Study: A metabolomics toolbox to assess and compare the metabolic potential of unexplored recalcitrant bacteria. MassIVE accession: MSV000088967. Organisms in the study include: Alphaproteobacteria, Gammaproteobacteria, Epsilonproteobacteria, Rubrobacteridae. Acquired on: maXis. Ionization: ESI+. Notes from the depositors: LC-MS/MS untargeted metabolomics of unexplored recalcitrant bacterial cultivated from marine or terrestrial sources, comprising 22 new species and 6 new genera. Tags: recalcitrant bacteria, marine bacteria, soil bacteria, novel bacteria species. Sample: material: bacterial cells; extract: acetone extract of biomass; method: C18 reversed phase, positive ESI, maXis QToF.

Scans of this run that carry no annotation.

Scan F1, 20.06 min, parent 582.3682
m/z;abundance
89.0600;1
133.0867;1
309.2802;6
310.2835;1
516.3286;1
582.3673;100

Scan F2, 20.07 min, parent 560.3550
m/z;abundance
89.0600;1
133.0860;1
309.2797;5
310.2841;1
560.3554;100

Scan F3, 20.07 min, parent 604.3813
m/z;abundance
89.0601;1
133.0869;1
309.2806;5
310.2838;1
538.3425;1
538.8440;1
604.3825;100

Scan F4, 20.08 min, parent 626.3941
m/z;abundance
89.0601;1
188.1041;1
309.2796;3
310.2830;1
560.3539;2
560.8563;1
626.3934;100

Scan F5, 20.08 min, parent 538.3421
m/z;abundance
89.0597;1
133.0869;1
309.2797;4
310.2831;1
538.3407;100

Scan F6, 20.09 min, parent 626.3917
m/z;abundance
89.0600;1
133.0872;1
226.9533;1
309.2794;4
310.2842;1
560.3537;1
560.8552;1
561.3569;1
626.3936;100

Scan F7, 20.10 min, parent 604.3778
m/z;abundance
89.0599;1
133.0867;1
226.9520;1
265.9641;1
309.2794;4
310.2832;1
538.3419;1
604.3795;100

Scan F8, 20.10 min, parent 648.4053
m/z;abundance
133.0867;1
309.2797;4
310.2835;1
582.3668;3
582.8689;2
583.3699;1
648.4064;100

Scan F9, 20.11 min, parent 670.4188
m/z;abundance
309.2799;2
604.3787;4
604.8810;2
670.4196;100

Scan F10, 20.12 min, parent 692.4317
m/z;abundance
70.0653;2
226.9519;2
309.2816;4
626.3933;7
626.8979;4
692.4330;100

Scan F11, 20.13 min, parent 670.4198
m/z;abundance
309.2800;2
604.3788;3
604.8822;2
670.4199;100

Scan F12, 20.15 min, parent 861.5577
m/z;abundance
791.4822;5
792.4821;3
861.5556;100

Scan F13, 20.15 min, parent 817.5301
m/z;abundance
182.0588;4
226.9515;2
240.1000;3
576.5090;3
817.5305;100

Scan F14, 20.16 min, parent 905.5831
m/z;abundance
90.9776;6
226.9523;6
362.9297;5
905.5820;100

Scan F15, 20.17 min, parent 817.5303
m/z;abundance
90.9772;2
182.0580;4
240.1008;5
576.5092;3
817.5297;100

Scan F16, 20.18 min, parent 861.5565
m/z;abundance
198.9743;7
791.4834;8
861.5562;100

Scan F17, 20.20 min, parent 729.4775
m/z;abundance
729.4766;100

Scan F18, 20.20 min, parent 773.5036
m/z;abundance
90.9773;2
195.0045;3
226.9528;6
362.9257;2
773.5037;100

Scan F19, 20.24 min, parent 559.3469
m/z;abundance
309.2792;3
557.3483;4
559.3461;100

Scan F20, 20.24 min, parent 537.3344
m/z;abundance
90.9773;1
265.9638;2
309.2805;3
310.2845;1
537.3329;100

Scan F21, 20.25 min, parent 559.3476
m/z;abundance
87.0446;2
309.2803;3
557.3503;10
559.3464;100

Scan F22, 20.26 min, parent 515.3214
m/z;abundance
226.9532;1
309.2802;2
515.3198;100

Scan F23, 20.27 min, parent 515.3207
m/z;abundance
87.0448;1
242.9263;1
309.2801;2
515.3195;100

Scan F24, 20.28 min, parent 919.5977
m/z;abundance
226.9534;1
917.6130;1
919.5970;100

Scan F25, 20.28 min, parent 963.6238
m/z;abundance
226.9521;1
681.3675;1
960.6325;2
961.6405;6
963.6235;100

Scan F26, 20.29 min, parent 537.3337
m/z;abundance
226.9509;2
265.9614;2
309.2809;3
535.3342;10
537.3328;100

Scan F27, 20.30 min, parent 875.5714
m/z;abundance
593.3165;1
873.5889;1
875.5714;100

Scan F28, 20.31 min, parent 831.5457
m/z;abundance
226.9518;2
831.5456;100

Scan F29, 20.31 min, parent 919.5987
m/z;abundance
916.6060;3
917.6168;13
919.5978;100

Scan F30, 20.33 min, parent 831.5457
m/z;abundance
765.4673;2
829.5659;2
831.5446;100
